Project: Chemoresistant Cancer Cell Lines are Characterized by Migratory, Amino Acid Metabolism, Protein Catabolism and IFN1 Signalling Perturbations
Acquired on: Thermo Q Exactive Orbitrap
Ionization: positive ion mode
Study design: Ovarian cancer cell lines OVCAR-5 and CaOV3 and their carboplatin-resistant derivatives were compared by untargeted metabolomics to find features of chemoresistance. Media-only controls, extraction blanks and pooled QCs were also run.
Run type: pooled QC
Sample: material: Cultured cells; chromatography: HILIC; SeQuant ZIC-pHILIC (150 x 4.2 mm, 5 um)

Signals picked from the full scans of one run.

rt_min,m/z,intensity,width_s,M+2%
15.96,1114.7597,6.7e6,29,-
15.98,402.8823,1.9e7,40,-
15.98,884.7940,1.3e7,31,-
16.01,548.8658,2.2e7,37,-
16.01,632.8472,2.0e7,34,-
16.02,738.8114,6.5e6,31,-
16.17,701.4930,6.1e6,78,-
16.23,186.9121,1.3e7,20,-
16.25,142.9482,1.3e7,21,-
16.26,164.9302,1.7e7,18,-
16.26,226.9045,9.2e6,20,-
16.41,351.2503,2.1e7,60,-
16.67,156.0768,5.5e7,109,-
16.93,223.0748,8.3e6,14,6
16.96,337.1717,9.8e6,16,-
17.11,234.0770,2.4e7,30,-
17.13,184.0734,2.1e7,40,-
17.13,242.6419,9.2e6,18,-
17.17,305.0978,7.1e7,11,2
17.17,327.0796,2.2e7,12,-
17.17,148.0604,7.5e6,12,-
17.22,203.0527,4.5e7,15,1
17.22,244.0791,6.8e6,15,-
17.30,307.0832,2.3e7,15,-
17.31,613.1587,2.1e7,14,14
17.40,212.0951,8.5e7,46,1
17.40,308.0914,5.5e6,61,-
17.42,227.1754,4.1e7,290,-
17.42,454.3469,1.2e7,282,-
17.49,337.1716,5.8e6,23,-
17.52,250.0509,1.9e7,63,11
17.52,324.8455,1.7e7,215,-
17.52,322.8473,1.2e7,215,-
17.66,679.5109,1.0e7,266,-
17.68,194.1024,1.8e7,57,-
17.72,233.9148,6.4e7,249,-
17.72,138.0743,2.9e7,149,-
17.75,304.1614,7.0e6,14,-
17.75,176.0918,5.8e6,46,-
17.88,137.0710,3.6e8,155,-
18.21,160.9015,6.0e6,70,-
18.29,94.9298,2.0e7,57,-
18.35,178.8735,1.1e7,47,-
18.38,491.2996,7.5e6,77,-
18.42,176.8754,4.9e7,50,-
18.51,359.2373,6.3e6,82,-
18.77,230.9902,5.8e6,14,-
18.79,174.8866,5.6e6,12,-
18.92,453.3436,4.0e7,283,-
18.94,326.8437,7.0e6,221,-
18.95,147.9836,5.6e6,301,-
18.98,103.9555,1.4e7,303,-
18.98,105.9537,6.4e6,308,-
19.04,144.9822,2.7e8,309,-
19.04,146.9804,1.2e8,310,-
19.11,235.9130,6.0e7,248,-
19.11,237.9112,1.4e7,246,-
19.26,470.3703,8.8e6,272,-
19.30,145.9854,1.3e7,302,-
19.72,340.2593,8.8e7,272,-
19.82,373.2332,1.1e7,214,-
19.82,341.2624,9.3e6,261,-
20.19,360.0326,3.6e7,8,8
20.21,344.0586,3.3e7,8,3
20.21,665.1285,2.1e7,6,9
20.21,308.0910,1.2e7,10,5
20.21,681.1011,6.8e6,6,13
20.22,322.0767,1.3e8,7,3
20.22,367.1346,5.6e6,7,-
20.24,212.0952,9.4e7,18,5
20.42,175.1442,1.0e7,14,-
20.42,118.0864,7.2e6,334,-
20.63,203.1504,4.7e7,17,4
20.77,189.1599,3.4e7,13,1
21.11,246.1812,3.3e7,12,1
21.17,133.0973,6.4e7,13,1
21.17,116.0708,3.1e7,13,-
21.17,115.0868,7.3e6,14,-
21.36,161.1286,6.5e6,14,-
21.84,147.1128,2.2e8,17,-
21.84,130.0864,4.5e7,16,-
21.89,293.2182,5.6e6,12,-
23.13,219.1088,7.3e6,21,-
23.14,175.1190,4.7e8,26,-
23.16,185.1273,7.7e6,27,-
23.17,386.2066,5.5e6,26,-
27.02,233.9148,3.0e7,16,87
27.02,324.8455,1.5e7,25,-
27.02,130.9666,1.5e7,9,47
27.02,237.9111,6.4e6,15,-
27.02,413.7781,6.2e6,23,66
27.05,212.0951,1.5e8,188,4
27.08,308.0910,1.7e7,13,4
27.19,276.1957,1.0e7,30,-
27.19,288.2532,9.6e6,30,-
27.26,340.2593,2.8e8,45,-
27.40,454.3467,1.5e8,35,-
27.40,471.3734,5.8e7,32,-
27.40,696.5375,5.8e7,32,-
27.44,455.3496,2.5e7,34,-
